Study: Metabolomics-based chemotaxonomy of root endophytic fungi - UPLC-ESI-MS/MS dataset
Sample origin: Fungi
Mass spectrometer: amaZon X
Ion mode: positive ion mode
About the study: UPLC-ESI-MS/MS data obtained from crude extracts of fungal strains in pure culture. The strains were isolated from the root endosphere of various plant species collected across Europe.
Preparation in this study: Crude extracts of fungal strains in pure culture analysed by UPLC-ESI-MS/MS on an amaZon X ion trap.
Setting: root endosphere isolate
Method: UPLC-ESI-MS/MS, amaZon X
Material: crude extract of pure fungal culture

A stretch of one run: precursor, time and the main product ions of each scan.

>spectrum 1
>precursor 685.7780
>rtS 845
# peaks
189.053 : 161
229.990 : 234
275.084 : 134
277.209 : 283
295.146 : 254
317.303 : 390
355.116 : 199
375.147 : 377
389.179 : 220
407.209 : 765
487.335 : 181
514.229 : 1000
515.241 : 286
527.116 : 176
531.459 : 249
559.327 : 637
585.461 : 233
586.334 : 124
589.428 : 275
612.484 : 520
613.553 : 541
614.491 : 210
619.553 : 271
638.366 : 163
665.586 : 212
667.451 : 285
668.148 : 721
669.460 : 172

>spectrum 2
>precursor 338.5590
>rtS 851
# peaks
109.106 : 46
111.108 : 88
121.099 : 58
125.099 : 50
135.110 : 86
139.128 : 34
149.121 : 105
163.152 : 70
170.188 : 43
177.153 : 67
191.128 : 44
198.203 : 48
205.173 : 45
207.205 : 39
212.113 : 41
219.150 : 46
223.173 : 41
226.213 : 41
240.221 : 34
254.190 : 42
279.220 : 38
282.222 : 40
303.301 : 813
304.289 : 168
321.300 : 1000
322.305 : 265

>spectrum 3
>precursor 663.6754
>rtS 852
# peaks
495.290 : 298
496.262 : 194
551.298 : 888
552.249 : 356
553.273 : 40
607.320 : 1000
608.292 : 306

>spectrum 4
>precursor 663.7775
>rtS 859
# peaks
495.296 : 249
496.301 : 191
497.269 : 50
551.317 : 784
552.291 : 419
553.325 : 69
607.334 : 1000
608.294 : 279

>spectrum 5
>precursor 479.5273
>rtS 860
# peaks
135.991 : 52
152.084 : 41
181.084 : 43
197.091 : 1000
198.041 : 176
212.116 : 78
217.959 : 76
243.271 : 48
279.334 : 55
281.055 : 40
297.085 : 48
306.240 : 62
311.067 : 132
336.120 : 48
347.147 : 50
348.398 : 47
354.182 : 54
355.180 : 60
362.178 : 48
401.272 : 51
421.235 : 47
422.087 : 69
432.251 : 47
451.266 : 49
452.241 : 43
461.334 : 209
462.402 : 119
471.240 : 42

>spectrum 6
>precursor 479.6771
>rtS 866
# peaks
173.084 : 82
182.959 : 64
197.093 : 1000
311.111 : 112
312.159 : 88
325.102 : 82
329.116 : 111
336.165 : 75
339.077 : 80
340.336 : 132
341.273 : 114
342.117 : 80
353.291 : 89
355.147 : 59
367.147 : 56
369.126 : 113
389.211 : 59
401.054 : 82
405.092 : 56
411.334 : 65
424.305 : 83
433.187 : 111
435.199 : 104
460.413 : 60
461.239 : 200
462.252 : 82
462.488 : 148
463.404 : 103

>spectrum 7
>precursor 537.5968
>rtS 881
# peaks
197.068 : 150
213.056 : 68
255.128 : 1000
256.138 : 146
365.190 : 78

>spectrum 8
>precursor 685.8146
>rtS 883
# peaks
371.161 : 98
389.209 : 112
403.191 : 144
405.126 : 79
429.187 : 494
430.218 : 194
431.219 : 513
479.315 : 75
487.248 : 81
489.323 : 591
501.299 : 1000
502.344 : 125
513.271 : 88
514.320 : 63
515.343 : 862
527.273 : 217
579.430 : 63
586.374 : 62
615.378 : 107
640.318 : 76
647.343 : 89
648.350 : 68
651.352 : 622
665.415 : 175
666.129 : 70
667.450 : 105
669.523 : 83
683.383 : 176

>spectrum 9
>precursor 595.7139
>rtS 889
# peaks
213.054 : 41
255.121 : 256
256.120 : 30
271.077 : 215
313.157 : 1000
314.128 : 145

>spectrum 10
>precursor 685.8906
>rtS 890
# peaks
247.084 : 45
403.140 : 330
403.334 : 53
404.207 : 88
405.093 : 66
413.242 : 55
429.212 : 275
431.255 : 201
466.328 : 89
478.223 : 65
489.372 : 75
501.302 : 1000
502.316 : 271
513.255 : 100
514.361 : 56
515.346 : 406
517.103 : 44
527.314 : 521
528.385 : 203
531.287 : 46
541.361 : 89
565.397 : 78
617.991 : 52
639.303 : 44
649.283 : 91
651.369 : 96
656.421 : 76
667.465 : 140

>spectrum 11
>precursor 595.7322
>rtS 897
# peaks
213.009 : 30
255.125 : 277
256.151 : 42
271.120 : 156
313.145 : 1000
314.147 : 122

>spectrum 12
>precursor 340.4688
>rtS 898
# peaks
102.120 : 1000
107.105 : 295
111.117 : 110
116.128 : 516
121.073 : 246
125.049 : 141
130.134 : 136
135.175 : 187
144.156 : 352
149.093 : 137
155.197 : 143
158.058 : 208
172.127 : 223
186.154 : 197
198.080 : 102
200.119 : 320
208.210 : 117
214.246 : 558
228.155 : 355
256.173 : 353
260.991 : 146
268.241 : 97
270.281 : 560
284.213 : 354
298.354 : 251
303.292 : 306
321.235 : 214
338.327 : 122

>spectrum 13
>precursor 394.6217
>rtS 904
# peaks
134.084 : 1000
135.099 : 92
252.088 : 55
282.172 : 80
322.218 : 287
323.248 : 281
324.204 : 48

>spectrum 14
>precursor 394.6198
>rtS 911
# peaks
134.089 : 1000
135.141 : 86
252.164 : 47
282.181 : 52
322.265 : 287
323.228 : 424
324.219 : 122

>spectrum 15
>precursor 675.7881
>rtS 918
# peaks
263.056 : 127
336.116 : 462
350.142 : 422
354.136 : 127
390.206 : 125
391.238 : 149
393.191 : 160
395.213 : 160
417.180 : 177
419.151 : 530
421.238 : 170
429.218 : 149
463.256 : 132
490.324 : 305
504.397 : 188
505.354 : 146
541.296 : 1000
545.341 : 167
549.247 : 235
563.263 : 408
564.244 : 151
613.427 : 177
631.341 : 200
637.599 : 128
638.356 : 267
639.336 : 130
657.416 : 365
659.372 : 190

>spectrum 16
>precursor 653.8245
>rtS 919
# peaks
271.076 : 91
313.157 : 317
314.156 : 58
317.135 : 89
329.194 : 176
371.212 : 1000
372.182 : 191
373.175 : 44
395.164 : 51
636.514 : 34

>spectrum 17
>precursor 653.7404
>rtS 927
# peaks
223.990 : 36
270.085 : 36
271.115 : 102
313.138 : 401
314.059 : 44
317.165 : 249
318.221 : 64
329.124 : 200
371.154 : 1000
372.190 : 94
373.184 : 74
375.137 : 47
380.304 : 55
395.152 : 59
396.245 : 69
444.183 : 35
480.211 : 45
534.366 : 37
566.210 : 40
584.191 : 38
585.341 : 40
605.522 : 35
607.245 : 38
615.401 : 36
617.453 : 78
619.313 : 84
634.396 : 80
647.209 : 57

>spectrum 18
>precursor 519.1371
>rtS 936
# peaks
237.097 : 332
238.095 : 30
245.237 : 49
349.107 : 83
351.191 : 30
363.127 : 32
409.047 : 32
409.276 : 40
432.350 : 38
445.279 : 48
451.217 : 232
452.272 : 60
472.859 : 39
473.181 : 57
475.421 : 40
477.349 : 1000
478.329 : 284
487.226 : 53
499.181 : 48
500.314 : 31
502.274 : 51
517.317 : 336

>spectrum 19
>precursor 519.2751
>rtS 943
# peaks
237.063 : 346
238.075 : 82
293.084 : 51
324.349 : 61
325.293 : 41
349.219 : 126
373.209 : 52
419.331 : 41
444.116 : 40
448.317 : 46
449.151 : 58
451.339 : 171
452.280 : 44
461.349 : 60
462.297 : 104
463.209 : 70
473.226 : 122
474.282 : 72
475.223 : 75
477.313 : 1000
478.363 : 213
479.419 : 74
500.227 : 58
500.513 : 44
501.402 : 156
502.423 : 43
503.378 : 129
517.320 : 620

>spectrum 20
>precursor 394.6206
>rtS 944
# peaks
134.090 : 1000
135.074 : 162
147.053 : 67
172.146 : 91
187.109 : 59
199.149 : 60
201.068 : 76
268.116 : 116
269.187 : 81
271.147 : 59
283.146 : 81
284.209 : 91
293.123 : 136
294.131 : 70
302.054 : 67
311.060 : 165
312.302 : 72
313.319 : 59
321.207 : 91
322.241 : 135
323.130 : 235
323.347 : 88
324.181 : 145
348.117 : 72
375.196 : 61
377.033 : 214
377.372 : 187
378.345 : 64

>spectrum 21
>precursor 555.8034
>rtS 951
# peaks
461.340 : 139
462.390 : 59
519.378 : 1000
520.339 : 258
521.359 : 61
539.428 : 31

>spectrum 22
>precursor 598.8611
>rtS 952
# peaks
255.072 : 321
256.111 : 49
271.085 : 114
273.108 : 32
275.143 : 33
313.179 : 1000
314.160 : 131
315.174 : 72
316.081 : 32
319.104 : 94
323.279 : 45
327.145 : 36
343.204 : 38
367.173 : 49
371.148 : 50
397.180 : 51
417.285 : 40
429.239 : 30
430.788 : 108
468.950 : 38
527.245 : 35
530.547 : 38
539.304 : 46
549.459 : 32
551.115 : 69
554.382 : 40
579.341 : 41
581.231 : 44

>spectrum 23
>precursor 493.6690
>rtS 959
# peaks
269.068 : 158
270.158 : 45
381.209 : 1000
382.243 : 220

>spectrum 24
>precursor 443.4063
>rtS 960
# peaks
186.041 : 228
186.226 : 104
205.027 : 106
234.178 : 99
245.115 : 104
247.101 : 193
261.126 : 652
267.142 : 130
278.866 : 109
285.273 : 98
299.178 : 122
306.772 : 100
309.183 : 124
311.204 : 406
312.288 : 144
312.932 : 105
327.178 : 119
341.272 : 108
374.226 : 221
395.776 : 124
396.352 : 108
397.195 : 183
406.254 : 413
424.293 : 1000
425.260 : 565
425.991 : 133
427.223 : 147
429.053 : 116

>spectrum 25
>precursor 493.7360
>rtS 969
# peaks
172.147 : 47
221.865 : 60
242.170 : 57
264.278 : 58
269.016 : 49
270.283 : 407
279.929 : 57
289.158 : 51
296.120 : 55
321.084 : 79
326.748 : 63
355.095 : 46
359.243 : 47
381.253 : 1000
382.236 : 182
390.334 : 45
416.396 : 63
421.284 : 95
424.213 : 51
432.138 : 146
434.288 : 80
435.339 : 67
449.243 : 58
465.772 : 54
474.313 : 166
476.303 : 132
476.503 : 135
477.335 : 104

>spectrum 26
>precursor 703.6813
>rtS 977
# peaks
343.085 : 331
350.098 : 937
360.147 : 385
364.157 : 979
391.178 : 349
419.133 : 1000
420.201 : 347
423.124 : 371
449.164 : 687
477.242 : 491
496.518 : 361
527.147 : 355
529.181 : 336
530.367 : 374
531.335 : 658
532.205 : 318
545.258 : 399
563.313 : 331
569.376 : 432
570.213 : 509
577.215 : 534
606.349 : 339
643.280 : 365
656.304 : 490
659.410 : 629
672.457 : 385
685.573 : 467
686.426 : 345

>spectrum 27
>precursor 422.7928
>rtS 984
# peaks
134.073 : 108
148.101 : 120
296.211 : 31
322.264 : 114
323.190 : 39
336.227 : 1000
337.264 : 311
338.230 : 73
350.214 : 78
351.234 : 92
364.220 : 32
365.249 : 47

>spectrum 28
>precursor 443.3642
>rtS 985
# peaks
145.069 : 142
163.022 : 144
166.835 : 145
173.147 : 145
184.178 : 143
241.201 : 126
242.959 : 119
254.804 : 238
261.070 : 1000
262.135 : 124
275.814 : 219
297.147 : 140
309.245 : 452
312.022 : 125
324.241 : 161
375.143 : 172
378.429 : 182
397.285 : 147
398.363 : 120
402.303 : 194
410.715 : 122
411.148 : 240
417.272 : 130
423.321 : 268
424.294 : 273
425.443 : 574
427.303 : 182
441.387 : 726

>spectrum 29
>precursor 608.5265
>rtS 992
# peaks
206.053 : 332
215.021 : 290
284.891 : 550
354.277 : 446
354.935 : 924
355.117 : 599
360.303 : 466
368.178 : 384
403.272 : 395
435.397 : 354
438.665 : 373
453.151 : 541
460.929 : 416
467.380 : 1000
478.398 : 345
491.242 : 372
493.492 : 370
495.177 : 374
547.273 : 344
551.344 : 470
552.260 : 448
563.130 : 515
564.178 : 436
576.459 : 348
589.467 : 757
590.453 : 515
591.648 : 369
606.712 : 471

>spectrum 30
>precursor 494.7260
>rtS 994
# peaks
148.064 : 30
155.057 : 41
177.089 : 34
242.254 : 100
268.256 : 50
270.267 : 1000
283.190 : 57
284.175 : 41
298.315 : 112
311.172 : 34
326.752 : 32
381.164 : 36
449.205 : 43
475.276 : 50
476.103 : 35
476.447 : 42
477.385 : 45
478.184 : 68
479.319 : 55

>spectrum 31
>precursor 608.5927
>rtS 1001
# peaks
226.053 : 187
240.803 : 133
268.854 : 378
283.182 : 180
299.126 : 190
351.180 : 126
352.244 : 187
354.969 : 1000
435.355 : 219
437.224 : 203
449.334 : 144
453.147 : 140
455.303 : 187
467.372 : 322
468.304 : 163
495.213 : 153
519.116 : 153
539.301 : 190
540.767 : 144
543.357 : 172
549.448 : 159
562.358 : 130
568.054 : 119
589.430 : 396
589.865 : 192
590.484 : 262
591.419 : 118
598.960 : 303

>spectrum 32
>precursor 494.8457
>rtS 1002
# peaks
242.170 : 42
270.329 : 1000
283.111 : 89
298.279 : 158
326.733 : 57
381.160 : 97
382.174 : 40
443.274 : 37
449.053 : 32
461.353 : 37
463.262 : 47
477.299 : 43

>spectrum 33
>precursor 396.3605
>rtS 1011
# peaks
119.110 : 166
134.079 : 1000
135.050 : 435
157.116 : 117
207.115 : 120
212.167 : 121
226.757 : 110
247.085 : 197
252.104 : 107
254.991 : 109
269.199 : 105
283.180 : 149
285.207 : 169
287.147 : 110
303.152 : 174
307.247 : 164
311.135 : 566
323.179 : 406
324.277 : 139
326.962 : 125
336.365 : 124
340.367 : 377
341.398 : 314
349.202 : 298
378.250 : 102
379.023 : 155
380.239 : 122
394.320 : 198

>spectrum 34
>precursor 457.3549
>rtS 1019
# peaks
177.019 : 105
203.082 : 60
212.093 : 52
261.109 : 153
275.162 : 65
279.074 : 65
325.362 : 61
345.244 : 51
346.175 : 60
355.262 : 56
357.268 : 89
363.179 : 61
368.194 : 55
369.200 : 73
371.272 : 89
383.301 : 147
384.313 : 85
385.227 : 69
401.295 : 70
403.271 : 145
411.362 : 63
413.310 : 84
421.326 : 324
422.252 : 120
438.149 : 51
438.348 : 71
439.267 : 1000
440.255 : 222

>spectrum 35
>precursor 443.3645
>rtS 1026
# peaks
161.073 : 213
172.991 : 180
213.148 : 114
226.833 : 137
230.997 : 215
260.277 : 132
261.093 : 1000
277.272 : 162
278.053 : 146
307.772 : 117
309.336 : 115
311.279 : 312
314.178 : 169
323.341 : 258
344.116 : 126
361.022 : 151
370.187 : 183
375.150 : 110
400.217 : 118
402.263 : 192
410.737 : 136
423.456 : 114
424.197 : 154
424.999 : 141
425.261 : 151
426.444 : 132
427.065 : 303
441.522 : 136

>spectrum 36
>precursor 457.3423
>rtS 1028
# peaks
169.147 : 165
218.178 : 145
224.084 : 151
245.147 : 154
261.059 : 466
276.117 : 330
289.084 : 189
295.240 : 232
301.237 : 178
311.116 : 152
316.267 : 157
329.218 : 191
357.223 : 298
366.238 : 296
370.085 : 181
371.118 : 165
371.705 : 158
373.214 : 245
382.118 : 236
385.240 : 153
399.147 : 284
401.179 : 219
421.224 : 355
427.120 : 231
439.379 : 1000
440.291 : 696
441.282 : 401
455.502 : 175

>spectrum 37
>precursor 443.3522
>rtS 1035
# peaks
174.147 : 137
186.237 : 238
242.085 : 161
255.178 : 125
261.073 : 1000
273.054 : 124
274.793 : 133
295.209 : 163
305.038 : 136
308.832 : 164
309.149 : 308
311.125 : 184
312.150 : 194
313.216 : 218
322.271 : 316
360.335 : 126
366.147 : 203
374.231 : 134
375.118 : 144
385.187 : 131
399.193 : 165
406.397 : 169
407.215 : 139
412.022 : 295
423.490 : 126
425.257 : 461
426.228 : 196
427.188 : 127

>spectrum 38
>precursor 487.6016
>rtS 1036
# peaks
160.991 : 118
174.915 : 117
210.084 : 153
242.084 : 126
261.064 : 124
284.147 : 115
286.992 : 118
291.196 : 168
300.209 : 179
305.082 : 1000
317.280 : 209
352.711 : 319
353.180 : 132
360.178 : 190
367.350 : 210
371.285 : 140
399.108 : 114
404.150 : 132
420.692 : 546
421.271 : 209
427.285 : 211
432.309 : 143
468.467 : 442
469.049 : 219
469.251 : 310
470.077 : 116
470.337 : 191
471.308 : 529

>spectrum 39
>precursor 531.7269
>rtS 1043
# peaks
168.055 : 97
195.019 : 1000
226.873 : 173
249.105 : 103
251.089 : 391
252.057 : 99
253.137 : 123
275.126 : 130
324.084 : 122
332.129 : 101
333.103 : 99
339.346 : 132
349.060 : 587
358.258 : 98
359.280 : 276
362.257 : 182
362.817 : 354
382.461 : 116
395.085 : 132
431.192 : 119
462.930 : 103
472.147 : 121
484.397 : 174
485.265 : 259
496.491 : 99
513.245 : 194
514.549 : 100
515.320 : 493

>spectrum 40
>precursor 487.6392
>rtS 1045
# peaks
161.050 : 444
184.022 : 250
188.241 : 244
245.084 : 305
264.204 : 256
267.131 : 743
270.203 : 320
305.106 : 1000
341.022 : 304
345.959 : 362
352.741 : 353
360.084 : 218
368.367 : 217
394.408 : 314
394.655 : 211
397.273 : 220
403.339 : 225
417.230 : 333
420.661 : 518
424.712 : 315
426.298 : 354
436.335 : 267
441.341 : 458
444.464 : 219
469.302 : 957
470.381 : 532
471.217 : 250
471.899 : 235

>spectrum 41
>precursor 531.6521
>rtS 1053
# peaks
194.990 : 413
226.866 : 490
247.199 : 180
251.098 : 366
252.966 : 184
319.116 : 141
347.292 : 144
349.127 : 1000
362.230 : 269
362.699 : 600
362.924 : 156
382.212 : 138
397.366 : 137
416.420 : 176
417.105 : 229
435.272 : 147
441.348 : 166
448.462 : 157
453.428 : 153
464.791 : 207
481.478 : 156
485.113 : 226
512.415 : 136
513.080 : 216
513.265 : 146
514.274 : 272
514.492 : 246
515.428 : 419

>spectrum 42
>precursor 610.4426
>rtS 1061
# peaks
268.925 : 144
269.925 : 62
270.891 : 70
284.943 : 87
355.018 : 1000
356.019 : 292
356.996 : 79
370.991 : 37

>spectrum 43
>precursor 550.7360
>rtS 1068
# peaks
264.285 : 35
282.228 : 59
294.243 : 1000
295.280 : 252
298.310 : 261
299.375 : 53
300.275 : 198
343.040 : 31
393.095 : 48
514.517 : 46
532.473 : 93
533.163 : 58
533.541 : 45
534.686 : 31

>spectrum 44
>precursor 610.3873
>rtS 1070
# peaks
268.921 : 101
270.904 : 62
283.311 : 60
284.944 : 78
354.989 : 1000
355.988 : 253
357.055 : 98
370.977 : 36
410.345 : 42
565.449 : 50
590.559 : 58

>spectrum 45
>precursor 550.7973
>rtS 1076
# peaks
282.263 : 79
294.247 : 1000
295.230 : 195
298.298 : 201
300.296 : 210
301.264 : 47
499.022 : 31
528.726 : 35
532.442 : 93
533.052 : 44

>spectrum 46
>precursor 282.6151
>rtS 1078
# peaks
101.099 : 42
109.086 : 90
111.089 : 61
113.021 : 56
121.061 : 162
135.139 : 243
137.177 : 116
139.001 : 51
149.087 : 156
151.132 : 62
152.143 : 43
156.168 : 47
163.134 : 145
165.181 : 51
177.183 : 87
178.126 : 49
180.932 : 45
191.138 : 150
205.130 : 86
210.035 : 41
212.209 : 54
245.054 : 63
247.160 : 1000
248.211 : 156
260.149 : 49
264.332 : 45
265.226 : 729
266.122 : 144

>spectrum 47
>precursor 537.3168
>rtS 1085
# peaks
180.022 : 526
207.192 : 638
239.176 : 788
263.170 : 779
282.330 : 1000
303.116 : 438
368.054 : 526
373.077 : 439
385.043 : 522
406.736 : 438
418.020 : 733
437.913 : 625
473.712 : 510
475.190 : 607
479.260 : 491
495.184 : 482
496.230 : 483
496.894 : 474
498.898 : 412
501.180 : 583
513.092 : 554
514.236 : 460
516.049 : 550
519.053 : 658
519.405 : 420
520.708 : 427
527.553 : 493
529.063 : 714

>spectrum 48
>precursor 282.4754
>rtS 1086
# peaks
111.091 : 80
114.080 : 43
121.106 : 126
123.145 : 102
126.043 : 39
127.963 : 64
135.116 : 170
149.140 : 379
150.018 : 38
151.128 : 43
153.158 : 50
156.120 : 38
163.109 : 219
165.126 : 43
167.076 : 86
177.091 : 62
181.154 : 191
198.165 : 45
205.104 : 51
207.178 : 62
226.054 : 52
247.201 : 1000
248.218 : 191
262.755 : 42
263.116 : 41
264.182 : 51
265.176 : 874
266.224 : 127

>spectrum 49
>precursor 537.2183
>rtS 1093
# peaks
237.189 : 672
270.272 : 331
296.022 : 314
438.147 : 420
462.357 : 625
469.898 : 590
480.368 : 465
492.779 : 687
494.853 : 396
495.744 : 320
496.024 : 535
496.983 : 392
503.991 : 556
504.934 : 1000
505.417 : 440
505.665 : 321
509.868 : 327
515.100 : 933
516.898 : 321
517.442 : 378
517.869 : 313
518.994 : 414
520.101 : 302
523.913 : 496
525.205 : 867
526.339 : 414
527.957 : 468
532.804 : 374

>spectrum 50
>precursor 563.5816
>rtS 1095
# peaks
283.991 : 443
310.152 : 436
327.147 : 340
335.162 : 357
383.135 : 438
448.712 : 448
466.903 : 386
486.836 : 462
501.084 : 1000
506.459 : 890
511.082 : 386
516.965 : 745
517.831 : 398
518.991 : 415
521.113 : 639
522.056 : 533
522.263 : 514
523.324 : 645
528.709 : 989
529.616 : 457
539.134 : 399
541.935 : 484
542.990 : 354
544.053 : 381
545.592 : 447
546.459 : 542
547.263 : 404
554.828 : 494

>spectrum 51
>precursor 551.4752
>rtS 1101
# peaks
282.277 : 193
294.269 : 868
296.237 : 128
361.812 : 637
376.151 : 121
434.018 : 208
436.076 : 147
441.866 : 145
451.295 : 187
469.117 : 135
471.674 : 147
490.253 : 151
491.575 : 249
492.263 : 137
492.845 : 198
493.179 : 174
498.266 : 250
507.065 : 206
511.763 : 127
520.636 : 219
521.812 : 135
523.444 : 121
527.627 : 186
533.203 : 1000
533.936 : 287
534.357 : 358
534.637 : 153
540.352 : 199
